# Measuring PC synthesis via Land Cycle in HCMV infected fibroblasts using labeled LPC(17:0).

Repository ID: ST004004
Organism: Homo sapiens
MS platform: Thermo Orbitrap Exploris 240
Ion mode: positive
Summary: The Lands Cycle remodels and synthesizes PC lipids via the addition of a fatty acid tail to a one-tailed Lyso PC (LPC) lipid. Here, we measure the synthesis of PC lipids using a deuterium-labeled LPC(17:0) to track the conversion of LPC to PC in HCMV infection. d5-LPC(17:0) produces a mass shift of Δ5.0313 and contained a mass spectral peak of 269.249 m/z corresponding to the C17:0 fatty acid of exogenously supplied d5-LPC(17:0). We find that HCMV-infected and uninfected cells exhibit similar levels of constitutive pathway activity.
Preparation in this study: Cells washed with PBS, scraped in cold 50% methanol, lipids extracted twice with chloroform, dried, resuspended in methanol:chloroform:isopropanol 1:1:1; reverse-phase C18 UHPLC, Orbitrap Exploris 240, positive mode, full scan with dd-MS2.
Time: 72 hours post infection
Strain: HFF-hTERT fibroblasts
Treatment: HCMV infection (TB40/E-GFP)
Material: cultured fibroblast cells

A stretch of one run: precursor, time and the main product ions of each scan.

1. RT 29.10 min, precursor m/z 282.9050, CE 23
55.7587 84
77.4806 100
81.3596 90
110.2289 98
143.8135 85
184.9708 97
193.5002 88

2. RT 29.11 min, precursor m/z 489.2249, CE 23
100.8618 5
101.9690 5
128.0519 5
315.9316 6
317.7161 5
489.2248 100

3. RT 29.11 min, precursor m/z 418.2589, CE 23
81.9913 46
88.9782 58
89.0879 45
116.1277 55
175.9637 54
202.0896 100
304.3110 47
353.0413 43
367.0330 61
371.0471 53

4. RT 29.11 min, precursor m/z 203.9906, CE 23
88.9782 24
202.0895 30
203.9909 100

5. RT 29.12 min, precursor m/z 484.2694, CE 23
54.0632 44
69.9816 44
100.0163 51
134.0817 47
202.0896 100
228.9628 70
383.7216 51
424.2607 56

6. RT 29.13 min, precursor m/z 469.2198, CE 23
50.9020 24
69.0998 21
228.9578 51
228.9737 64
243.8212 22
306.8765 24
316.2253 22
469.2205 100

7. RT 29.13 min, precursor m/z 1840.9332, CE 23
164.3395 24
165.7105 24
166.2996 22
200.1458 25
202.0894 44
216.0407 27
216.4477 25
228.9621 100
274.2970 26
446.6197 25
809.1480 24
811.0842 27
811.8517 30
997.2958 24
1070.0770 30

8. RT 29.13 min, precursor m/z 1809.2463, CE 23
191.3555 55
202.0894 100
228.7627 59
241.0457 59
289.9155 61
298.7478 55
652.6160 64
915.5842 63
918.5963 58
1196.2399 65
1338.8082 68

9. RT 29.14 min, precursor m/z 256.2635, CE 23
193.2417 1
256.2633 100

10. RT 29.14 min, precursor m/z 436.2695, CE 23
53.8778 74
70.4471 67
84.3356 71
88.9784 100
124.6184 77
125.4817 75
153.8723 82
159.3253 68
171.2094 70
171.5408 76

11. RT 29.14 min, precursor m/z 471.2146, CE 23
301.3025 25
337.1884 29
385.1488 27
471.2142 100

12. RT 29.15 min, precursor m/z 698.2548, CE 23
114.8404 68
228.9624 100
239.0945 69
240.7762 75
256.8309 71
290.0516 59
295.1024 87
311.0435 68
677.7667 62

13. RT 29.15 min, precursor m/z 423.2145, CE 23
65.9837 7
88.9476 7
294.7280 8
356.8757 7
423.2141 100

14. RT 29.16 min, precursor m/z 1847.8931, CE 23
213.8448 84
371.4915 70
466.9848 83
518.1945 70
548.4470 81
582.4108 71
1086.5897 100

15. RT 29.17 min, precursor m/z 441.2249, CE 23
84.9490 4
181.0727 4
202.0895 7
203.0708 4
276.0290 3
343.8727 4
418.1508 4
441.2247 100

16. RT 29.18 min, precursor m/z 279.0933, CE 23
54.9594 6
70.0685 5
249.0212 7
279.0932 100

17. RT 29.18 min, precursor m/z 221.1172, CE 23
52.0327 5
90.9766 29
93.8771 5
193.1223 6
221.1170 100

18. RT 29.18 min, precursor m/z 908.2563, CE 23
129.9854 77
171.1851 88
253.9007 86
256.1440 93
290.2407 88
559.5512 100
603.8315 90
801.2800 94

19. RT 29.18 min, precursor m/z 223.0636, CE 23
87.0446 18
129.1163 20
163.0001 20
177.2140 21
223.0637 100

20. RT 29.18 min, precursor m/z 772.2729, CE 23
80.9479 100
199.7607 90
255.1147 71
401.3123 88
424.7183 84
472.3986 90

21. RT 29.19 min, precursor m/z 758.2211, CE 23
83.0040 6
109.9679 6
123.1330 6
167.0555 12
202.0894 11
221.0845 14
225.0427 12
239.0954 23
281.0511 34
295.1037 11
299.0617 100
304.2209 6
326.2997 6
341.0186 13
355.0702 51
359.0274 30
415.0361 49
429.0894 68
490.1526 6
503.1077 55
577.5346 7
675.1960 7

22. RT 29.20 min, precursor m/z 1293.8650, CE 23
315.5872 95
338.4594 84
1217.1791 100

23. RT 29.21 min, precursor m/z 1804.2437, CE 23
187.3295 82
224.6804 78
228.9656 88
547.4243 100
580.4580 81
910.1024 87
1100.0201 91
1756.3893 98

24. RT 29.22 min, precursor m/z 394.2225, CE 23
55.0860 79
67.9407 78
90.9770 80
133.0888 84
152.9836 95
269.2453 100
279.9137 100

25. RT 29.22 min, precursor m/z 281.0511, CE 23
72.0226 38
83.8688 38
98.9677 37
99.9368 36
105.0158 37
107.0161 37
122.1335 38
206.9246 37
281.0510 100

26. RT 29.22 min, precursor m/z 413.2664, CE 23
62.0232 10
62.9943 10
88.9784 14
200.1172 12
298.2710 11
343.1474 12
413.2666 100

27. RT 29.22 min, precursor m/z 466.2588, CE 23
60.9510 23
160.1871 20
170.8955 21
202.0782 100
249.8361 20
273.2912 20
405.4386 21

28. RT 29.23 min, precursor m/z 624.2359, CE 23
86.8719 19
202.0777 100
290.9097 23
367.9547 18

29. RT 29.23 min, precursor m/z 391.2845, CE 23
71.0517 18
77.0380 18
85.9756 19
88.9782 26
119.8879 21
120.9677 19
202.0776 100
300.0028 20

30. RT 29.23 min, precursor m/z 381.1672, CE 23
124.9489 5
202.0783 26
203.0812 6
228.9603 18
275.9540 5
381.1670 100
